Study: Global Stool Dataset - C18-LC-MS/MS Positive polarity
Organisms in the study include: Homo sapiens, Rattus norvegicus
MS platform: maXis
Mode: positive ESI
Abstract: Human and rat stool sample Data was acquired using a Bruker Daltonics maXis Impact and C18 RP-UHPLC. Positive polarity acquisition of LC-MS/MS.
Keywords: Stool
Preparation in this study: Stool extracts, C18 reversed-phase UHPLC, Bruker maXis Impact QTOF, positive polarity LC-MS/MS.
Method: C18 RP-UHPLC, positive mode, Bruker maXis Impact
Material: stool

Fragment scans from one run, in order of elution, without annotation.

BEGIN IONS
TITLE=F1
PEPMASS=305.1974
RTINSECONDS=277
180.1081 999
138.0964 260
124.0804 224
245.1736 210
108.0852 187
166.0912 168
120.0850 154
181.1107 129
162.0975 124
121.0929 97
167.0977 67
246.1765 62
122.0994 49
134.1013 47
217.1763 46
END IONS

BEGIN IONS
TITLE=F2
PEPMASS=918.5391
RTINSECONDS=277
918.5406 999
900.5242 38
162.1338 23
432.3634 23
901.5350 19
140.1119 15
145.0531 12
414.3498 11
163.0662 11
902.5344 6
882.5241 6
433.3681 5
255.2183 5
END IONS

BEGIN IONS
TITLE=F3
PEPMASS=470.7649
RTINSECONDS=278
470.7648 999
461.7596 730
432.3628 449
462.2613 420
162.1331 379
140.1110 147
462.7642 135
433.3632 130
414.3525 130
452.7499 119
453.2502 103
391.2014 94
163.0659 81
145.0547 80
347.1083 60
163.1362 58
127.0434 57
141.1178 54
138.1316 52
415.3529 52
180.1070 46
463.2631 41
END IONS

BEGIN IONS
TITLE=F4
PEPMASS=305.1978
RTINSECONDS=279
180.1083 999
138.0963 230
124.0803 195
166.0920 159
245.1732 155
108.0849 149
120.0852 129
181.1115 112
162.0971 94
121.0921 91
167.0988 48
END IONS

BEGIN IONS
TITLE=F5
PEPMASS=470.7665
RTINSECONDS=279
470.7640 999
461.7589 937
432.3645 535
162.1336 415
462.2609 380
433.3698 205
452.7534 174
140.1116 167
462.7631 164
414.3516 131
145.0536 113
347.1099 85
453.2529 85
126.1314 79
391.2013 78
127.0436 75
138.1313 60
163.1366 60
180.1088 59
463.2706 55
166.1276 50
415.3549 48
END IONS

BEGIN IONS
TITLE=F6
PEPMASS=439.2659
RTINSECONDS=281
424.1988 999
406.1889 921
285.0961 331
180.1085 281
303.1064 281
267.0863 223
407.1773 185
133.0897 180
425.1937 152
138.0929 138
299.1096 134
177.1155 125
286.1000 123
304.1153 121
225.0741 105
350.1435 101
379.1792 96
241.1055 91
377.1511 84
163.0888 75
181.1130 74
378.1947 67
END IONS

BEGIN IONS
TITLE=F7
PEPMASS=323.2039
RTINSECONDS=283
180.1057 999
108.0830 940
168.1044 484
166.0903 235
245.1703 171
156.1042 163
181.1088 156
138.0939 154
150.0966 113
124.0785 113
162.0947 79
120.0849 76
121.0921 68
167.0941 64
169.1098 57
305.1933 50
109.0866 45
232.1338 40
END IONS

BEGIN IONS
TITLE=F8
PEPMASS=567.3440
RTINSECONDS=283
180.1054 999
133.0885 592
201.1285 453
120.0863 407
215.1410 396
305.1973 396
116.0724 392
166.0908 381
287.1588 379
126.0933 376
263.1093 374
168.1074 363
565.3549 361
247.1253 337
565.3119 299
179.0732 297
136.0775 295
170.0578 293
243.1302 288
296.1939 288
181.1123 280
486.1785 280
END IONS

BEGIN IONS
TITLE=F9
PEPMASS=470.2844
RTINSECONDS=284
133.0899 999
180.1018 559
177.1142 522
196.0844 373
166.0918 288
144.0845 277
120.0836 275
347.1746 249
451.1468 247
212.1059 226
287.1434 221
452.1873 219
221.1423 217
433.1286 217
197.1313 208
122.0638 203
274.0948 201
342.1945 190
145.1054 187
155.0708 187
293.0856 187
295.1769 184
END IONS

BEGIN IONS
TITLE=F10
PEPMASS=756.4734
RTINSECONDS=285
756.4730 999
738.4614 157
162.1305 67
739.4576 60
140.1118 58
180.1072 51
720.4451 32
255.2169 27
145.0548 26
182.0810 26
740.4660 25
305.1934 24
721.4537 19
414.3518 18
156.0767 17
180.1392 17
163.1343 16
97.0316 16
282.1958 15
147.0761 15
541.1526 14
141.1160 14
END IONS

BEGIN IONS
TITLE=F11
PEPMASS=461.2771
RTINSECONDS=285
180.1052 999
133.0882 784
294.1431 309
177.1144 297
428.0942 271
120.0837 265
446.1051 237
144.0805 228
181.1073 213
164.0712 208
221.1459 172
168.0771 171
130.0694 170
432.3515 165
124.0850 159
207.1104 155
220.1042 142
295.1482 142
132.0837 130
137.0623 129
147.0854 127
102.0680 121
END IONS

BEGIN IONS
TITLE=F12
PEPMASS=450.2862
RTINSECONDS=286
133.0891 999
130.0670 435
120.0841 434
180.1059 366
124.0836 284
159.0924 250
133.0648 235
131.0754 230
190.0899 222
336.1961 222
219.1519 218
177.1138 214
178.0552 211
431.1497 202
168.1021 198
129.1046 196
209.0598 192
224.0908 176
311.1080 176
339.1702 172
123.0490 169
297.0842 166
END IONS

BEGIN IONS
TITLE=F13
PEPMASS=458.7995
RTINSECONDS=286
180.1051 999
133.0877 919
177.1157 400
164.0758 361
168.0779 319
102.0720 278
144.0767 235
199.1845 194
331.1697 189
155.1017 188
162.1314 167
207.1186 167
287.1395 160
130.0660 158
213.1650 154
424.2222 152
333.1163 145
281.1427 138
332.1844 137
221.1440 134
332.1491 132
131.0777 131
END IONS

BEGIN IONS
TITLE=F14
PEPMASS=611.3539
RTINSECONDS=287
611.3491 999
344.1800 733
343.1725 651
345.1886 437
609.3419 401
486.2663 384
470.2784 372
180.1051 362
591.3354 150
466.2449 146
608.8309 144
468.2609 131
346.1905 124
469.2678 115
608.3314 114
440.2265 105
484.2580 98
487.2693 95
471.2840 95
126.0934 86
467.2356 85
437.2522 83
END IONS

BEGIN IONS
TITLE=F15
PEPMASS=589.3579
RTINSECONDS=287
180.1062 999
133.0890 324
166.0894 227
111.0471 217
237.1359 203
177.1160 199
151.0386 194
587.2428 194
202.0873 193
195.1263 190
168.1069 178
192.1033 174
275.1400 174
229.1143 172
130.0685 170
271.1443 166
309.0873 166
442.2138 165
570.2750 165
275.0929 164
211.1474 163
364.2397 159
END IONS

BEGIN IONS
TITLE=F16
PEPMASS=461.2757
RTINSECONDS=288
180.1051 999
207.1179 764
428.0927 280
116.0729 243
294.1412 243
235.1148 208
120.0845 161
208.1187 159
136.0802 158
229.1566 151
181.1091 150
157.0636 139
303.1274 122
115.0548 110
150.0569 110
282.1720 109
444.3545 109
168.1032 108
416.1957 106
110.0729 105
322.1237 104
253.1306 103
END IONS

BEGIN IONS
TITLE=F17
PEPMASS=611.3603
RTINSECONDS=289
611.3567 999
470.2785 891
345.1897 769
486.2714 412
471.2762 266
180.1067 260
343.1710 260
344.1789 241
609.3435 143
177.1143 143
133.0872 141
484.2559 116
166.0899 114
346.1931 113
393.2195 92
305.1982 90
199.0986 85
315.1801 85
468.2557 84
487.2766 75
213.0922 74
608.3179 71
END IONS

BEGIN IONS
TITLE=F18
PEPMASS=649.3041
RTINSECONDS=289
464.2286 999
180.1042 764
166.0896 675
631.2985 652
465.2326 585
315.1391 566
299.1444 543
339.1409 414
168.1039 408
337.1251 396
466.2082 394
210.1178 366
297.1315 352
649.3043 324
305.1919 315
325.1225 300
311.1411 293
490.2083 293
130.0686 279
229.1136 265
138.0951 258
241.0873 256
END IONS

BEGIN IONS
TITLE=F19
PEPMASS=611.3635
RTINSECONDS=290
470.2774 999
345.1889 986
611.3619 984
486.2719 673
471.2806 290
180.1063 247
487.2730 241
346.1901 162
166.0903 148
133.0883 123
609.3263 114
181.1082 84
177.1143 81
472.2777 78
344.1800 76
343.1715 72
124.0784 62
142.0889 56
126.0920 53
303.1773 52
593.3472 47
313.1241 45
END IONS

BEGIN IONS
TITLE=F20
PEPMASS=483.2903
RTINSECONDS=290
133.0891 999
177.1174 565
180.1079 525
166.0917 460
102.0700 407
144.0816 320
130.0700 286
420.2956 276
110.0730 272
221.1436 248
156.0771 234
464.1796 234
123.0422 233
146.1007 229
176.1127 229
188.1064 216
131.0677 211
466.2975 205
159.0959 201
287.2148 190
267.1249 177
211.1564 175
END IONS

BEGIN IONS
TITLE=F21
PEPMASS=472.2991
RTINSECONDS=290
347.1773 999
180.1068 508
102.0723 496
348.1836 348
309.0925 325
177.1153 322
133.0891 312
168.1050 283
229.1118 283
130.0677 260
470.7607 241
182.0959 228
169.1067 221
124.0819 212
166.0935 205
263.0876 197
170.1014 182
303.1810 180
281.0920 176
317.1189 174
457.1912 169
137.0664 164
END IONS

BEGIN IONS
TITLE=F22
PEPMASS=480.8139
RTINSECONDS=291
442.1125 999
460.1259 702
443.1199 468
133.0887 369
180.1060 350
461.1298 268
177.1178 188
444.1230 155
166.0885 111
462.1236 103
144.0818 101
173.1303 88
156.0852 87
102.0681 82
424.1012 80
425.0988 79
461.2467 70
168.1077 66
228.1194 66
223.1150 65
240.1385 64
315.2367 64
END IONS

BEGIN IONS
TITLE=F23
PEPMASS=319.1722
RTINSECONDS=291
148.0792 999
166.0899 779
194.0855 527
176.0743 358
134.0631 266
135.0704 171
106.0655 158
136.0779 143
120.0833 132
178.0894 125
180.1044 100
149.0832 91
123.0481 84
107.0771 83
160.0818 72
195.0887 69
167.0944 64
177.0818 63
126.0952 62
177.0641 61
259.1473 60
105.0719 59
END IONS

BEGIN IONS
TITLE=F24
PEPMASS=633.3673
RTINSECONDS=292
343.1728 999
133.0889 698
344.1848 601
180.1050 394
177.1146 307
630.8441 269
155.0738 226
437.2461 218
375.2037 196
481.2819 192
630.3457 174
511.2538 173
467.2559 171
394.2271 167
181.1067 165
393.2213 146
199.1061 144
130.0674 143
349.1923 143
151.1036 140
510.2278 134
229.1680 133
END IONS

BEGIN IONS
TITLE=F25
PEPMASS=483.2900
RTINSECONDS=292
180.1061 999
466.3082 397
361.1978 388
359.1830 307
133.0893 284
120.0801 279
166.0909 261
177.1155 253
375.2054 240
277.1009 235
148.0463 219
330.1487 212
420.3055 209
176.0737 201
313.1276 200
301.1279 197
173.1260 190
446.1610 184
132.0859 182
150.0953 181
285.1207 179
362.1955 179
END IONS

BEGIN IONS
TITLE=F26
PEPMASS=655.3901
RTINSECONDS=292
652.3630 999
652.8531 963
653.3643 846
180.1055 833
133.0900 655
481.2685 444
228.1400 440
327.2093 396
437.2430 396
181.1148 372
177.1171 368
305.1874 354
306.1919 314
349.1916 311
393.2145 280
261.1393 266
217.1089 263
199.0991 260
343.1725 251
527.1995 250
134.0892 247
194.0840 247
END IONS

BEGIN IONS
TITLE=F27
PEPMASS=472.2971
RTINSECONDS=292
180.1078 999
182.0962 697
347.1814 697
345.1881 598
166.0916 507
126.0947 454
168.0814 409
108.0814 367
120.0826 310
181.1117 308
168.1034 286
317.1271 282
136.0804 280
231.1124 267
470.2518 267
108.0541 265
130.0662 261
303.1735 255
140.0400 251
116.0764 245
215.1321 243
110.0738 229
END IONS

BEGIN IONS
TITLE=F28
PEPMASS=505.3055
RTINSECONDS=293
133.0894 999
177.1164 737
144.0804 301
180.1068 217
166.0945 191
221.1443 148
102.0695 138
155.1027 134
131.0741 132
146.0975 101
287.1548 100
134.0934 92
391.2006 92
129.1038 91
120.0851 89
347.1791 88
124.0840 85
243.1292 81
199.1300 80
175.1010 79
288.1313 78
470.1120 77
END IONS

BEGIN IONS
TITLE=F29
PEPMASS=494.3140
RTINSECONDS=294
133.0894 999
102.0702 600
177.1151 560
180.1049 507
124.0847 346
146.0996 204
120.0827 188
155.1002 145
178.1150 140
168.1055 138
342.1460 132
159.1124 130
210.1200 130
213.1704 117
369.1605 107
233.1691 104
184.0772 103
179.0776 103
108.0831 101
491.2981 101
194.0890 100
221.1421 100
END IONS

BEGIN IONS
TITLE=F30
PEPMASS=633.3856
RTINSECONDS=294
343.1731 999
213.1662 483
344.1807 482
133.0900 354
177.1149 328
180.1065 238
120.0858 204
185.1711 170
469.2662 144
326.2484 140
219.1148 140
237.1276 138
397.2892 122
511.2407 122
331.1825 120
512.2440 117
155.0744 109
243.1239 108
191.1250 101
195.1258 100
510.2304 95
630.3549 94
END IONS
